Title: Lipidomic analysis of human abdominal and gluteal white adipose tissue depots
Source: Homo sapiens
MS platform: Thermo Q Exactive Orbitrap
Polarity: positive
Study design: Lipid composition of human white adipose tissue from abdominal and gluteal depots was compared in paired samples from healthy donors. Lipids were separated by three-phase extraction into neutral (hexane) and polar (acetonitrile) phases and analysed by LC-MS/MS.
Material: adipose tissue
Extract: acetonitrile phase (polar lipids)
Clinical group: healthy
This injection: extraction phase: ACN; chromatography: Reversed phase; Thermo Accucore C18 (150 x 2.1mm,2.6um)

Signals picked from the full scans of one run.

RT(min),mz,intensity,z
32.92,317.8865,3.0e4,-
32.92,348.8865,3.0e4,-
32.92,280.8990,2.8e4,-
32.92,308.8484,2.7e4,-
32.92,522.9006,2.6e4,-
32.92,664.4209,2.3e4,-
32.97,284.8707,2.5e5,-
32.97,278.9017,1.6e5,-
32.97,498.8424,1.4e5,-
32.97,352.8460,1.1e5,-
32.97,420.8345,7.9e4,-
32.97,538.8790,6.1e4,-
32.97,606.8670,4.4e4,-
32.97,629.4015,4.1e4,-
32.97,322.8266,4.1e4,-
32.97,690.8347,4.0e4,-
32.97,680.8105,4.0e4,-
32.97,630.2341,4.0e4,3
32.97,600.8835,3.9e4,3
32.97,652.2475,3.7e4,2
32.97,645.0767,3.7e4,-
32.97,644.9096,3.5e4,-
32.97,524.7726,3.3e4,-
32.97,708.6476,3.3e4,-
32.97,615.8930,3.1e4,-
32.97,494.7778,3.0e4,-
32.97,390.8143,3.0e4,-
32.97,593.8798,3.0e4,-
32.97,717.6535,3.0e4,-
32.97,596.8448,3.0e4,-
32.97,748.7981,3.0e4,-
32.97,674.8541,3.0e4,-
32.97,578.8705,2.9e4,-
32.97,586.3760,2.9e4,-
32.97,620.5951,2.8e4,-
32.97,386.9264,2.8e4,-
32.97,528.8572,2.7e4,-
32.97,735.2641,2.6e4,-
32.97,582.8038,2.2e4,-
33.01,430.8547,2.0e5,-
33.01,404.8206,1.1e5,-
33.01,382.8383,9.0e4,-
33.01,504.7992,8.8e4,-
33.01,470.8920,7.9e4,-
33.01,544.8361,6.7e4,-
33.01,572.7869,6.6e4,-
33.01,630.4018,5.9e4,-
33.01,612.8233,5.4e4,-
33.01,270.9718,4.9e4,-
33.01,608.2210,4.9e4,-
33.01,622.8964,4.8e4,-
33.01,623.0636,3.9e4,-
33.01,586.2082,3.6e4,-
33.01,637.9061,3.6e4,-
33.01,578.7431,3.5e4,-
33.01,726.4589,3.5e4,-
33.01,696.7888,3.3e4,-
33.01,618.7799,3.3e4,-
33.01,744.0695,3.2e4,-
33.01,404.8078,3.1e4,-
33.01,673.6276,3.1e4,-
33.01,686.7671,2.8e4,-
33.01,318.9388,2.7e4,-
33.01,696.4406,2.6e4,-
33.01,300.8447,2.6e4,-
33.01,502.7903,2.5e4,-
33.01,322.9344,2.4e4,-
33.01,354.8426,2.3e4,-
33.01,770.2846,2.3e4,-
33.01,514.8166,2.2e4,-
33.01,764.7758,2.2e4,-
33.01,702.7450,2.2e4,-
33.01,534.8131,1.9e4,-
33.06,436.8112,1.2e5,-
33.06,330.8638,6.0e4,-
33.06,510.7555,4.0e4,-
33.06,446.8286,3.0e4,-
33.06,440.8725,2.6e4,-
33.06,562.7168,2.5e4,-
33.06,442.7660,2.5e4,-
33.06,584.6989,2.3e4,-
33.06,452.7851,2.2e4,-
33.06,624.7362,2.1e4,-
33.11,402.9037,1.2e5,1
33.11,476.8487,8.9e4,-
33.11,482.8053,5.1e4,-
33.11,414.8177,4.6e4,-
33.11,593.5457,3.8e4,-
33.11,488.7733,2.6e4,-
33.11,726.2585,2.5e4,-
33.11,761.6802,2.4e4,-
33.11,303.9031,1.8e4,-
33.11,372.8843,1.8e4,-
33.15,408.8613,8.0e4,-
33.15,420.7847,6.7e4,-
33.15,381.8995,3.8e4,-
33.15,400.9299,3.7e4,-
33.15,634.7577,3.2e4,-
33.15,540.7352,3.1e4,-
33.15,743.8693,3.0e4,-
33.15,674.7911,2.7e4,-
33.15,522.8394,2.5e4,-
33.15,708.4475,2.5e4,-
33.15,590.8282,2.4e4,-
33.15,742.7817,2.2e4,-
33.15,416.8147,2.2e4,-
33.15,572.7265,2.1e4,-
33.20,358.8829,3.1e4,-
33.20,420.9016,2.7e4,-
33.20,680.7490,2.3e4,-
33.20,394.9738,2.2e4,-
33.20,336.9129,1.9e4,-
33.20,319.0562,1.8e4,-
33.24,334.9158,1.2e5,-
33.24,398.8029,5.0e4,-
33.24,566.7700,4.9e4,-
33.24,612.7599,2.9e4,-
33.24,752.8745,2.9e4,-
33.24,628.7404,2.8e4,-
33.24,600.8502,2.5e4,-
33.24,530.8888,2.5e4,-
33.24,458.8610,2.3e4,-
33.24,518.7525,2.3e4,-
33.24,696.7279,2.2e4,-
33.24,300.8355,2.1e4,-
33.24,257.9779,1.8e4,-
33.29,326.9860,5.7e4,-
33.29,307.9550,4.9e4,-
33.29,659.7524,3.5e4,-
33.29,417.8481,3.0e4,-
33.29,436.8799,2.9e4,-
33.29,360.8936,2.7e4,-
33.29,316.9295,2.6e4,-
33.29,279.0331,2.3e4,-
33.29,340.8737,2.2e4,-
33.33,532.8623,5.4e4,-
33.33,300.0251,4.9e4,-
33.33,752.6737,2.9e4,-
33.33,379.9376,2.1e4,-
33.33,394.8322,1.9e4,-
33.33,526.4330,1.7e4,-
33.33,273.1338,1.6e4,-
33.38,637.5720,4.0e4,-
33.38,376.8213,3.0e4,-
33.38,280.9941,2.9e4,-
33.38,652.5811,2.9e4,-
33.38,708.8485,2.7e4,-
33.38,264.9674,2.2e4,-
33.38,463.8907,2.1e4,-
33.38,354.9376,2.0e4,-
33.38,371.8659,2.0e4,-
33.38,436.3432,1.8e4,-
33.38,399.3482,1.5e4,-
33.43,313.9114,4.1e4,-
33.43,456.9445,3.7e4,-
33.43,376.8721,2.7e4,-
33.43,600.7886,2.4e4,-
33.43,436.9298,2.4e4,-
33.43,351.9871,2.3e4,-
33.43,594.8335,2.2e4,-
33.43,668.7760,2.2e4,-
33.43,335.9172,2.1e4,-
33.43,332.9416,1.9e4,-
33.47,464.8747,7.1e4,-
33.47,284.9389,4.0e4,-
33.47,373.9693,2.7e4,-
33.47,484.8955,2.3e4,-
33.47,414.8972,2.3e4,-
33.47,736.7633,2.2e4,-
33.47,335.0335,2.2e4,-
33.47,527.8347,2.1e4,-
33.47,261.2223,1.8e4,-
33.47,278.8536,1.8e4,-
33.52,315.9089,3.4e4,-
33.52,348.9331,3.2e4,-
33.52,437.9136,2.5e4,-
33.52,296.8647,2.3e4,-
33.52,325.9177,2.3e4,-
33.52,447.7845,1.7e4,-
33.56,403.8331,4.7e4,-
33.56,615.5587,4.4e4,-
33.56,292.9430,3.9e4,-
33.56,637.7388,3.2e4,-
33.56,684.7544,2.6e4,-
33.56,370.9157,2.5e4,-
33.56,616.7672,2.4e4,-
33.56,691.4385,1.8e4,-
33.56,318.2284,1.7e4,-
33.61,292.9865,2.2e4,-
33.61,338.9247,2.0e4,-
33.65,540.9098,2.2e4,-
33.65,445.9611,2.2e4,-
33.65,519.9050,1.9e4,-
33.70,486.8089,3.3e4,-
33.70,546.8661,2.5e4,-
33.70,459.8479,2.5e4,-
33.70,368.2651,2.0e4,-
33.70,752.7425,2.0e4,-
33.70,288.8617,1.8e4,-
33.70,290.2699,1.5e4,-
